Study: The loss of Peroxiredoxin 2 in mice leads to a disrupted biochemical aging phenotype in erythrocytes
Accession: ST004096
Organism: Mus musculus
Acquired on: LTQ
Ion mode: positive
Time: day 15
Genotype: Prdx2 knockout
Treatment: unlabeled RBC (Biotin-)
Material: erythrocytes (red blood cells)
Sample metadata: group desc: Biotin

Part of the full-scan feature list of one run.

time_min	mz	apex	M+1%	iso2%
5.38	130.2	1.0e5	-	-
5.38	520.2	4.9e5	36	10
5.38	394.5	1.6e5	-	-
5.40	742.5	1.6e5	-	-
5.40	214.3	1.6e5	-	-
5.40	418.5	1.3e5	-	-
5.41	352.0	2.3e5	-	-
5.42	472.1	7.9e5	21	5
5.42	477.4	2.0e5	-	-
5.42	380.2	1.9e5	-	-
5.42	790.5	1.3e5	59	-
5.42	488.1	9.2e4	-	-
5.42	768.5	3.7e5	54	-
5.42	400.2	1.3e5	-	-
5.42	444.1	1.2e5	-	-
5.42	568.3	1.0e5	35	-
5.43	527.2	3.2e5	-	-
5.43	548.3	2.2e5	-	-
5.44	470.1	3.9e5	26	-
5.44	544.3	3.6e5	31	-
5.44	566.3	1.1e5	-	-
5.44	475.4	1.0e5	-	-
5.44	502.1	2.9e6	29	6
5.44	524.3	4.2e5	48	-
5.44	456.1	9.3e4	36	-
5.45	520.3	4.9e5	36	-
5.45	318.1	1.8e5	-	-
5.45	542.3	1.3e5	41	-
5.45	426.1	3.2e5	39	-
5.45	478.1	1.9e5	26	22
5.45	722.5	1.2e5	50	-
5.46	634.3	2.5e5	41	-
5.46	678.3	1.3e5	58	-
5.46	639.5	1.2e5	43	-
5.47	414.1	9.3e5	27	6
5.47	458.2	6.1e5	30	-
5.47	546.3	3.0e5	40	-
5.47	528.2	2.9e5	33	-
5.47	463.4	2.8e5	31	-
5.47	811.4	2.5e5	-	-
5.47	590.4	1.9e5	51	16
5.47	530.2	1.4e5	23	-
5.47	551.5	1.3e5	-	-
5.47	382.2	1.3e5	-	-
5.47	595.5	9.6e4	-	-
5.48	419.3	4.6e5	-	-
5.48	507.4	1.9e5	43	28
5.48	365.3	1.3e5	-	-
5.48	307.1	1.2e6	21	3
5.48	470.1	7.3e5	24	-
5.48	365.9	4.2e5	-	-
5.48	323.6	4.2e5	-	-
5.48	329.3	3.5e5	-	-
5.48	828.6	2.3e5	64	-
5.48	370.2	1.8e5	34	-
5.48	475.4	9.9e4	-	-
5.48	322.3	9.3e4	-	-
5.49	772.5	1.3e5	48	-
5.51	450.0	9.9e4	-	-
5.51	496.2	6.4e5	25	-
5.51	362.0	4.3e5	19	8
5.51	420.2	2.1e5	35	-
5.51	425.4	1.9e5	-	-
5.51	518.3	1.7e5	35	-
5.52	428.1	9.2e5	30	8
5.52	454.0	3.7e5	34	-
5.52	367.2	1.1e5	-	-
5.52	477.5	9.7e4	-	-
5.52	472.2	9.6e4	-	-
5.53	427.5	2.9e5	-	-
5.53	433.4	2.2e5	32	-
5.53	411.2	1.5e5	-	-
5.53	345.2	1.1e5	-	-
5.53	794.5	3.7e5	47	-
5.53	522.4	2.6e5	43	-
5.53	805.3	1.0e5	-	-
5.53	827.2	1.0e5	-	-
5.54	530.2	1.1e6	39	9
5.54	480.2	3.4e5	39	-
5.54	812.3	3.2e5	31	-
5.54	417.3	2.6e5	-	-
5.54	544.3	2.4e5	26	-
5.54	552.3	2.3e5	36	-
5.54	806.7	1.5e5	60	-
5.54	411.8	1.3e5	-	-
5.54	431.4	1.3e5	-	-
5.54	332.1	1.2e5	-	-
5.54	804.8	9.9e4	-	-
5.54	824.5	9.3e4	63	-
5.55	816.5	1.3e6	43	11
5.55	832.5	2.8e5	56	-
5.55	469.4	2.5e5	-	-
5.55	790.5	1.2e5	70	-
5.55	836.5	1.1e5	66	-
5.55	782.6	9.5e4	51	-
5.55	756.5	9.5e4	-	-
5.55	802.5	9.2e4	56	-
5.55	496.4	9.3e5	27	-
5.55	464.1	6.1e5	30	17
5.55	518.4	4.0e5	30	-
5.55	856.5	1.2e5	-	-
5.56	356.2	1.8e5	32	-
5.56	340.2	1.5e5	-	-
5.57	336.3	9.7e4	-	-
5.57	442.2	3.5e6	23	5
5.57	447.4	5.6e5	36	10
5.57	484.0	1.7e5	35	23
5.58	522.4	1.5e5	-	-
5.59	810.5	2.7e5	-	-
5.59	346.2	1.3e5	-	-
5.60	834.5	3.7e5	45	-
5.60	744.5	1.3e5	52	-
5.62	731.4	3.2e5	44	23
5.62	734.5	2.3e5	50	19
5.64	456.2	1.7e7	25	5
5.64	461.4	2.7e6	30	6
5.64	898.7	1.1e6	-	-
5.64	439.2	9.6e5	29	6
5.64	897.7	5.9e5	-	-
5.64	498.0	5.3e5	34	11
5.64	892.6	2.3e5	52	13
5.64	198.1	1.4e5	-	-
5.64	900.6	1.0e5	24	-
5.65	753.5	1.6e5	66	-
5.66	752.3	1.6e5	-	-
5.66	394.5	1.6e5	-	-
5.66	752.7	1.3e5	-	-
5.67	330.2	1.2e5	36	-
5.67	200.9	9.4e4	-	-
5.68	815.5	1.0e5	-	-
5.69	781.7	1.7e5	-	-
5.69	784.5	1.1e5	-	-
5.70	826.3	1.8e5	82	27
5.70	825.3	1.4e5	-	-
5.70	563.4	1.4e5	37	-
5.70	805.1	1.4e5	74	-
5.70	426.1	1.3e5	-	-
5.70	824.2	1.3e5	-	-
5.70	411.4	1.2e5	-	-
5.70	806.8	1.0e5	-	-
5.71	470.2	1.7e6	26	5
5.71	475.4	2.6e5	35	-
5.71	453.2	9.3e4	-	-
5.72	783.6	2.4e5	-	-
5.74	524.4	3.8e5	29	-
5.74	548.2	1.4e5	47	9
5.74	782.5	5.3e5	-	-
5.76	839.6	1.1e5	36	-
5.77	760.5	1.9e6	44	13
5.77	101.2	9.4e4	-	-
5.78	440.1	1.3e5	45	-
5.78	757.4	9.3e4	-	-
5.79	439.5	1.1e5	-	-
5.79	370.1	1.5e5	28	-
5.80	484.2	1.8e6	27	5
5.80	489.4	2.9e5	26	8
5.81	869.2	9.8e4	34	-
5.82	417.4	1.6e5	-	-
5.82	868.5	1.0e5	-	-
5.82	426.1	9.3e4	-	-
5.84	370.0	2.2e5	30	-
5.85	370.2	1.9e5	34	13
5.87	810.5	1.8e6	46	15
5.87	832.5	6.8e5	47	16
5.90	498.2	2.0e5	37	12
5.91	391.1	2.6e6	25	6
5.91	797.5	1.6e6	30	11
5.91	449.9	7.6e5	26	6
5.91	803.0	7.3e5	38	-
5.91	413.3	5.3e5	23	9
5.91	407.7	4.1e5	26	-
5.91	795.5	1.7e5	-	-
5.91	407.1	1.9e5	-	-
5.91	800.3	1.0e5	-	-
5.91	406.5	1.0e5	-	-
5.91	449.3	9.9e4	-	-
5.93	394.5	1.6e5	-	-
5.93	426.1	1.2e5	41	-
5.93	824.9	1.2e5	-	-
5.93	431.3	1.0e5	-	-
5.96	160.9	1.2e5	-	-
5.97	785.9	1.4e5	-	-
5.97	384.1	1.0e5	39	-
5.98	338.4	1.0e5	28	-
5.99	806.9	4.3e6	-	-
5.99	417.4	1.1e6	25	-
6.00	811.0	9.0e6	51	19
6.00	454.0	1.0e6	30	6
6.00	409.9	4.9e5	-	-
6.00	802.3	3.6e5	-	-
6.00	784.5	1.4e5	-	-
6.00	800.7	1.3e5	-	-
6.00	759.5	1.2e5	-	-
6.00	620.7	9.9e4	45	-
6.00	796.5	9.8e4	-	-
6.00	408.1	9.3e4	-	-
6.00	790.5	9.3e4	-	-
6.00	805.4	4.4e7	-	-
6.00	411.6	3.4e6	12	-
6.00	810.2	1.9e6	-	-
6.00	801.6	1.9e5	-	-
6.01	395.1	3.2e7	26	4
6.01	807.8	3.6e6	-	-
6.01	410.7	1.2e6	-	-
6.01	409.2	3.0e5	-	-
6.01	453.3	2.6e5	-	-
6.01	836.5	2.5e5	74	26
6.01	624.2	1.1e5	44	-
6.01	495.7	1.1e5	-	-
6.02	786.5	4.0e6	56	21
6.02	803.3	1.7e6	-	-
6.02	762.5	1.3e6	47	11
6.02	809.6	6.5e5	-	-
6.02	826.5	2.5e5	72	-
6.04	824.6	1.1e5	-	-
6.09	160.9	1.3e5	-	-
6.11	409.1	3.2e5	43	-
6.11	207.9	1.0e5	-	-
6.11	176.0	1.1e5	-	-
6.13	206.7	2.2e5	-	-
6.13	200.9	1.4e5	-	-
6.13	204.7	4.0e5	-	-
6.15	172.9	8.0e5	-	-
6.15	174.9	4.8e5	-	-
6.15	411.1	3.7e5	-	-
6.16	177.0	3.0e5	-	-
6.16	208.7	2.0e5	-	-
6.16	413.6	9.6e4	-	-
6.17	805.4	2.9e5	-	-
6.17	484.0	2.2e5	24	-
6.17	206.0	1.0e5	-	-
6.17	194.2	9.5e4	-	-
6.17	610.1	2.8e5	43	15
6.18	302.5	1.1e5	-	-
6.19	810.8	5.8e5	17	-
6.19	359.3	2.9e5	-	-
6.19	394.5	2.9e5	-	-
6.19	180.1	2.8e5	-	-
6.19	812.3	2.7e5	-	-
6.19	805.9	2.5e5	-	-
6.19	789.5	1.8e5	-	-
6.19	827.7	1.4e5	-	-
6.19	804.4	1.2e5	-	-
6.19	801.4	1.1e5	55	-
6.19	413.2	9.3e4	-	-
6.19	148.9	7.7e5	-	-
6.19	829.7	1.9e5	65	-
6.19	804.9	1.6e5	-	-
6.20	194.8	5.8e5	-	-
6.20	302.7	9.9e4	-	-
6.21	833.7	1.3e5	-	-
6.21	834.8	1.2e5	-	-
6.21	401.4	1.2e5	-	-
6.21	166.1	1.1e5	-	-
6.21	825.7	1.1e5	-	-
6.22	180.8	1.4e6	-	-
6.22	417.3	3.1e5	-	-
6.22	391.0	2.1e5	33	-
6.22	418.5	1.8e5	-	-
6.22	666.2	1.3e5	41	-
6.22	426.2	1.2e5	-	-
6.23	186.9	1.2e5	-	-
6.23	412.4	1.1e5	-	-
6.23	354.2	9.2e5	24	-
6.23	422.5	1.9e5	-	-
6.24	423.1	6.4e5	25	9
6.24	198.8	3.1e5	-	-
6.24	833.3	1.3e5	72	-
6.24	422.3	1.2e5	-	-
6.24	859.2	1.1e5	76	-
6.25	854.1	3.7e5	33	-
6.25	858.6	1.5e5	-	-
6.25	204.1	1.4e5	-	-
6.25	856.9	1.3e5	-	-
6.25	419.0	1.8e6	29	7
6.25	435.6	3.9e5	22	15
6.25	434.3	2.1e5	-	-
6.25	852.1	1.7e5	-	-
6.25	828.4	1.6e5	-	-
6.25	441.3	1.4e5	41	-
6.25	101.2	1.2e5	-	-
6.26	853.0	3.5e5	-	-
6.26	828.9	3.3e5	-	-
6.26	853.6	3.2e5	67	-
6.26	433.4	1.1e5	-	-
6.26	164.2	9.2e4	-	-
6.27	829.7	3.7e5	-	-
6.27	806.7	1.9e5	39	-
6.27	436.4	1.3e5	-	-
6.27	764.3	1.2e5	39	-
6.27	163.0	1.0e5	-	-
6.27	102.2	3.7e5	-	-
6.27	196.8	2.5e5	-	-
6.27	636.2	9.6e4	50	-
6.28	164.9	5.0e5	-	-
6.29	411.9	1.6e5	-	-
6.29	805.3	1.8e5	-	-
6.31	167.0	1.5e5	-	-
6.31	324.3	1.4e5	30	-
6.32	246.0	9.9e4	25	-
6.32	410.6	9.3e4	-	-
6.33	204.2	9.9e4	-	-
6.33	172.1	9.7e4	-	-
6.35	336.8	1.1e5	-	-
6.38	164.0	2.3e5	-	-
6.40	195.8	1.1e6	-	-
6.42	135.1	1.6e5	-	-
6.42	169.1	1.1e5	-	-
6.43	198.1	1.5e5	-	-
6.43	193.9	1.1e5	-	-
6.43	152.1	1.0e5	-	-
6.43	168.1	1.0e5	-	-
6.52	209.8	1.8e5	-	-
6.53	151.1	2.3e5	-	-
6.53	182.0	1.1e5	-	-
6.54	354.2	2.0e5	29	-
6.54	336.8	1.7e5	21	8
6.54	279.1	1.6e5	32	-
6.54	411.1	1.1e5	-	-
6.59	150.1	1.1e5	-	-
